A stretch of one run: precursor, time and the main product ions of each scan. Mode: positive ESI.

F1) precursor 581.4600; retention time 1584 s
strong (>30%): 270.2353 271.2343 563.4600 581.4581
medium (5-30%): 337.1995 354.3148 525.2534 562.4840
weak (<5%): 184.0114 281.0725 336.2982 338.1575 371.0677 372.3017 564.4910

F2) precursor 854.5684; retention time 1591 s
strong (>30%): 184.0129 544.3345 655.6570 836.6398 837.5532
medium (5-30%): 259.1025 526.3618 546.3997 572.4132 579.5814 628.5453 669.5255 713.5819 763.2808 794.5946 808.6361 818.6600 819.5993 835.6789
weak (<5%): 391.3447 463.2229 529.4044 570.4617 577.6603 578.7681 603.5885 627.5864 650.7003 714.5329 750.1783 754.7703 767.5433 781.4344 795.6058 810.6104 820.7219

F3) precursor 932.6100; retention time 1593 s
strong (>30%): 287.0131 914.6829 932.6023
medium (5-30%): 518.1087 564.5262 627.5408 672.5832 691.2803 747.3918 785.5024 803.4437 859.5927 876.4257 896.7099 897.6841 903.3247 915.5787
weak (<5%): 288.0029 421.1841 510.4629 581.3018 599.5082 628.2162 643.6344 651.5570 668.5508 673.5283 696.4580 714.3816 729.4495 774.3871 791.3756 839.5878 841.5895 886.5206 888.4381

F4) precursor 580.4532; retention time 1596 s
strong (>30%): 270.2473
medium (5-30%): 184.0092 271.2403 337.1725 562.4513
weak (<5%): 281.1148 524.3315 525.2284 547.5366 563.4697

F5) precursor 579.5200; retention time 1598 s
strong (>30%): 270.2340 562.4682
medium (5-30%): 239.2440 240.1990 265.2271 266.2115 267.3059 322.3271 337.1893 505.4907 523.2521 561.4745
weak (<5%): 151.0952 237.1078 241.2057 247.2727 248.2088 249.3011 271.1894 281.0947 314.2498 321.2041 323.2195 544.5358 571.1089

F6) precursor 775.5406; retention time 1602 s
strong (>30%): 590.5294 757.5273
medium (5-30%): 183.9890 339.2392 496.3811 589.6196 603.5548 632.3915 677.4777 739.5717 758.5243
weak (<5%): 185.0220 235.0131 291.2577 292.2401 335.1915 418.4153 506.2575 540.4481 576.6163 634.5261 688.4770 715.5094

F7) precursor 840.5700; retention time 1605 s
strong (>30%): 655.5962 822.6146
medium (5-30%): 184.0406 622.4488 627.5959 629.5751 653.5798 654.5729 804.6116 823.5611
weak (<5%): 259.1408 464.3799 480.3571 482.3704 606.4620 656.5336 662.5685 699.5553 700.5668 805.6630 806.7252 821.6541

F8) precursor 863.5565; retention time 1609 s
strong (>30%): 511.4148 603.6206 678.5684 845.6357
medium (5-30%): 510.4212 652.5117 677.6230 819.5925 827.5875 846.6623
weak (<5%): 184.0595 579.2830 581.4057 648.5979 649.5974 650.5505 817.4498 834.7859

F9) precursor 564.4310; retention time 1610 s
strong (>30%): 270.2318 546.4357
medium (5-30%): 184.0114 304.2516 307.2608 321.1351 508.3192 547.3621 555.3761
weak (<5%): 219.1085 265.1259 277.1080 281.1601 288.2614 289.3254 290.3018 305.1404 308.2768 340.2670 392.2341 423.3149 476.0333 487.4019 505.3919 556.0962

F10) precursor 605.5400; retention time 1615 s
strong (>30%): 605.5460
medium (5-30%): 247.1857 265.1917 266.1924 267.2140 321.2360 341.2580 342.2679 343.2692 531.4821 549.3646 587.3669
weak (<5%): 135.0464 137.0479 149.0515 151.0669 163.0829 165.1155 183.9975 246.2244 248.1738 249.1820 263.1765 264.1979 268.2182 313.2443 314.2328 315.2123 319.2014 320.2253 322.2087 323.2855 340.2552 530.5211 548.4296 588.4600

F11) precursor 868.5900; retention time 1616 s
strong (>30%): 850.5802
medium (5-30%): 183.9766 628.5527 683.6649 809.5654 832.6100 851.6589
weak (<5%): 508.5090 544.3525 564.3096 577.5814 584.2119 600.3774 627.5849 725.4058 727.5768 754.5850 770.6812 781.5340 812.5447

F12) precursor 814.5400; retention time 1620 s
strong (>30%): 629.5205
medium (5-30%): 627.5391 628.5461 796.5543
weak (<5%): 603.5342 630.2162

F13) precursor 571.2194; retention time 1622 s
strong (>30%): 554.0667 562.8904
medium (5-30%): 197.1130 339.9464 515.2949 552.4627
weak (<5%): 311.2824 514.3990

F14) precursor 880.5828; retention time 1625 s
strong (>30%): 570.3534 862.5814
medium (5-30%): 183.9689 544.3480 552.4269 621.5219 625.4274 751.5950 793.5314 820.5490 834.3789 844.6633 845.4382 861.8854 863.5380
weak (<5%): 282.9809 510.3098 571.1407 572.2289 598.2616 604.7864 605.5730 612.6020 652.6432 677.1937 733.3839 734.1379 739.5374 741.5784 782.5760 788.5904 806.5133 807.4062 821.6392 826.4754 871.1567

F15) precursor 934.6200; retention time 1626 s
strong (>30%): 674.5303 916.6539
medium (5-30%): 283.0108 286.9612 607.3126 652.5731 654.6622 673.5434 676.5548 692.6321 813.5865 860.5803 878.6340 880.5421 890.8677 898.6333 899.7224
weak (<5%): 286.0676 288.0263 311.3318 341.3134 510.5406 628.5017 650.3457 658.9937 662.4529 670.7086 675.7219 780.7323 840.3292 844.5869 872.6230 875.6421 888.7060 906.5972 917.4559

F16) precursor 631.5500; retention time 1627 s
strong (>30%): 345.2776 346.2598 631.5435
medium (5-30%): 131.0371 145.0502 159.0690 161.0742 163.0950 164.1111 173.0918 175.1808 177.1059 187.0867 189.1150 190.1092 201.1262 202.1019 203.1424 215.1401 267.2211 268.2282 271.2092 272.2231 289.2215 290.2109 291.2183 327.2612 328.2706 341.3035 342.2848 343.2755 347.2610 538.5952 556.5466 557.5380 574.5532

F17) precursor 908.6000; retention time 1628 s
strong (>30%): 648.5705 890.6217
medium (5-30%): 283.0170 287.0263 628.6786 647.4903 649.6046 650.6018 652.5839 679.5556 683.5380 712.6675 723.5678 774.5323 848.4787 849.6988 858.3837 872.6263 873.5562 879.6594 891.5610
weak (<5%): 283.8984 339.3660 512.4204 626.6179 627.5898 629.5901 630.4857 636.0996 744.6362 778.4141 779.4828 780.5378 817.5915 864.5688 865.6968

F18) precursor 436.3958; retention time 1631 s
strong (>30%): 419.3323
medium (5-30%): 366.1650 380.1992 398.2970 418.3242
weak (<5%): 166.0926 184.0096 365.2293 367.1521 379.2390 381.1670 426.9364

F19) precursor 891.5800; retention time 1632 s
strong (>30%): 631.5637 873.5973
medium (5-30%): 346.3010 629.5878 630.5624 706.6304 835.5760 855.5812 856.4664 862.7058 874.5969
weak (<5%): 347.3309 424.3625 505.2555 539.2695 552.4402 584.4525 585.3694 607.3889 609.5665 611.3306 649.6934 663.3726 676.4373 677.5738 750.5445 831.6647 847.6074 859.5621

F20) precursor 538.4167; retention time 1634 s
strong (>30%): 270.2646 520.4117
medium (5-30%): 184.0436 288.3456 295.1765 356.2401 521.4000
weak (<5%): 240.0209 271.3025 282.3238 283.2231 412.3169 461.3499 479.3808 481.2705 482.3308 505.1965

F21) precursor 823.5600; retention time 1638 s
strong (>30%): 563.5334 638.5662 805.6023 806.6129
medium (5-30%): 184.0047 339.3244 341.2743 387.2883 524.5937 610.5536 651.6172 680.5756 682.5623 683.6667 787.6078 788.5880 804.9252
weak (<5%): 233.1247 234.1512 449.4279 485.3450 552.5737 553.3618 554.2487 555.2110 559.3218 571.3646 584.2105 609.5583 628.5835 681.4519 697.5670 708.6543 725.6242 791.6073 807.4696

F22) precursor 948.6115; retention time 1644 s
strong (>30%): 930.5929 931.6898
medium (5-30%): 341.2223 629.5421 679.4979 688.4695 819.4918 892.6467 913.6016
weak (<5%): 348.2909 353.2562 385.3888 429.6920 527.3375 541.1953 573.4203 577.6933 591.3504 627.5388 675.4941 693.5532 707.4865 708.4592 727.5503 731.5575 749.6324 781.7016 801.4349 846.5146 854.4963 857.5144 875.6129 887.7736 889.2437 904.4674 912.5851

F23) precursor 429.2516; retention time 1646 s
strong (>30%): 373.1449
medium (5-30%): 340.9955 373.7593 411.3032
weak (<5%): 309.2263 317.1113 318.8668

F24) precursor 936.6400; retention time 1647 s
strong (>30%): 676.5327 750.4061 751.3884
medium (5-30%): 282.9307 675.5439 694.3591 695.3505 732.4174 733.4188 749.3936 789.5396 806.4058 807.4037 845.5626 863.5021 901.6125 918.6497
weak (<5%): 527.2479 528.2535 529.3768 584.3660 585.3841 638.3129 639.3236 640.5394 654.6313 677.3828 693.3731 788.4023 844.8294 862.4573

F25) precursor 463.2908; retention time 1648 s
strong (>30%): 363.1861 427.3224
medium (5-30%): 407.2488 433.2851 445.3116
weak (<5%): 196.9491

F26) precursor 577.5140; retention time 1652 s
strong (>30%): 265.1995 577.5206
medium (5-30%): 239.1711 247.2028 321.2317 503.4852 521.2983
weak (<5%): 121.0421 123.0660 135.0092 137.0374 139.0940 149.0690 151.0576 163.0684 165.0947 177.0992 191.1806 219.2526 221.1728 237.1822 267.2194 297.2355 303.2980 313.2694 341.2490 559.4804

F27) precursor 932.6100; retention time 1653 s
strong (>30%): 803.5748 841.6049 897.5641 914.7041 915.6832
medium (5-30%): 259.1740 287.0664 288.0144 334.2531 465.3594 564.5181 595.9324 617.4017 637.5061 639.3474 640.4744 653.5471 660.5250 672.7158 691.3516 746.8966 747.5624 785.5256 791.5563 840.9764 842.6716 858.4751 859.6113 868.5283 876.6768 886.6813 888.6780 896.6445 898.4029 904.6789 927.8105

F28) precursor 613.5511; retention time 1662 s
strong (>30%): 269.1595 327.2691 557.3184
medium (5-30%): 156.9927 171.0782 173.0840 185.0666 199.0808 201.1633 203.1078 213.1018 227.1308 241.1317 253.1974 271.2005 287.1822 291.2583 309.2644 343.2422 345.3334 381.2777 501.2467 555.3434 558.2586 595.3991 596.3654
weak (<5%): 131.0618 155.0872 159.1015 161.0413 169.0569 175.0940 183.1260 187.1179 189.1022 325.2354

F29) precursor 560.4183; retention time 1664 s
strong (>30%): 504.3653 542.4213 543.3625 560.4192
medium (5-30%): 251.1753 279.2836 291.2480 417.2555 419.3983 458.1396 473.3824 500.3642 501.3947 514.4601 516.4300 518.3774 522.4313 524.3844 525.3138 541.6744 551.1570
weak (<5%): 222.0883 237.1822 239.0880 301.2503 308.3305 354.3285 361.2609 405.7525 413.2943 441.1213 447.3844 484.3370 486.3846 530.5533 532.3417

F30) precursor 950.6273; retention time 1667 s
strong (>30%): 709.3438 765.3430
medium (5-30%): 653.2531 691.4166 708.5287 747.4081 803.4820 821.3923 859.5969
weak (<5%): 543.2917 597.2897

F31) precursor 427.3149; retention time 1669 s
strong (>30%): 327.2285
medium (5-30%): 345.2349 371.2420 397.3170 409.3193
weak (<5%): 328.2085 370.2803 410.3417

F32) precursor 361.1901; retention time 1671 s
strong (>30%): 305.1001
weak (<5%): 203.1193 249.0164 269.1920 343.2097

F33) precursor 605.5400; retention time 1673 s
strong (>30%): 265.2260 267.2357 293.2440 531.5397
medium (5-30%): 135.0519 137.1233 149.0694 151.1619 163.1355 165.1149 239.2179 247.2047 249.2179 266.2526 275.2536 321.2519 341.2768 342.2729 349.2808 549.4011 587.4635
weak (<5%): 177.1992 179.1341 191.1904 193.1635 205.1119 248.2586 279.3086 303.2455 320.3147 322.3076 323.3177 325.3806 331.2960 343.2521 588.5317

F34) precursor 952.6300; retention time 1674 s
strong (>30%): 710.3764 711.3511 766.4415 767.4230
medium (5-30%): 599.2795 654.3080 655.2814 692.5042 693.3901 709.3337 748.5119 749.4677 765.5220 805.5610 823.4405 861.4872 934.5804
weak (<5%): 544.3657 545.4723 653.4502 691.4330 768.3629 804.5941 822.4261 879.6331 935.8504

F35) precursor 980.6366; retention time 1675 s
strong (>30%): 785.4789 803.4366 841.5355 859.4776 897.6191
medium (5-30%): 259.0920 637.4193 639.4423 729.4349 747.4625 875.6801 898.4113 915.5889 916.5568 931.6242 962.7217
weak (<5%): 581.3309 583.5208 635.2968 690.7785 691.4651 720.6113 819.7123 860.6887 932.5612 963.6906 964.6451

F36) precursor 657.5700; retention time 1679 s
strong (>30%): 203.1196 341.3002 342.2866 371.2746 372.2784
medium (5-30%): 145.0431 147.0574 159.0706 161.0790 171.0583 173.0628 175.0957 185.1019 187.0832 189.0904 199.1768 201.1120 202.1149 204.1145 215.1271 216.1001 229.1623 267.2017 268.2057 297.2142 298.2427 315.2487 316.2520 343.2943 354.2848 373.2564 582.5517 583.6136 600.7618 601.5173 639.5089

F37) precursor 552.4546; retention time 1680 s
strong (>30%): 298.3008 534.4807 535.4499
medium (5-30%): 342.2325
weak (<5%): 270.2576 281.1337 316.3000 496.2715 536.0633

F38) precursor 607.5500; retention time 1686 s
strong (>30%): 265.2083 266.2218 267.2285 268.2195 551.2227
medium (5-30%): 135.0619 137.0324 149.0438 151.1245 152.1228 165.0972 184.0533 247.2011 248.1964 249.2761 250.1999 269.2122 294.3289 321.2558 322.2568 323.2523 532.5500 533.5186 589.4487
weak (<5%): 135.9773 138.0892 166.1831 179.1775 240.2663 279.3000 293.2806 298.3474 324.2752 325.3742

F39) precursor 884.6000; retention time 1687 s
strong (>30%): 866.5834
medium (5-30%): 184.0100 282.9752 508.3659 624.5270 625.6870 627.6718 628.6537 769.5551 824.6401 825.6780 848.5667 849.6331 855.5051 867.6807
weak (<5%): 510.5005 545.3403 546.3756 573.4227 574.3821 603.5474 605.5716 606.5687 616.3564 623.5637 626.6133 642.7999 671.5823 688.4802 699.5176 725.8803 743.6533 783.7289 808.4984 828.6904 830.6143

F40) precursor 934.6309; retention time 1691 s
strong (>30%): 749.3889
medium (5-30%): 527.2917 693.3365 731.5079 787.5235 805.4825 843.5828 861.3167 899.6511
weak (<5%): 583.3606 637.2459 639.4700 675.5049 804.8483 916.7098 917.7167

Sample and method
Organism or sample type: Homo sapiens
Acquired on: LTQ Orbitrap Velos
Preparation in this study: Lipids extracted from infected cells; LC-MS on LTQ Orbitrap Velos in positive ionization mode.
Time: 72 h post-infection
Strain: 2B4
Dose: MOI 5
Material: cells
Method: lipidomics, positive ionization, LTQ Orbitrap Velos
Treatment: mock infection
Dataset: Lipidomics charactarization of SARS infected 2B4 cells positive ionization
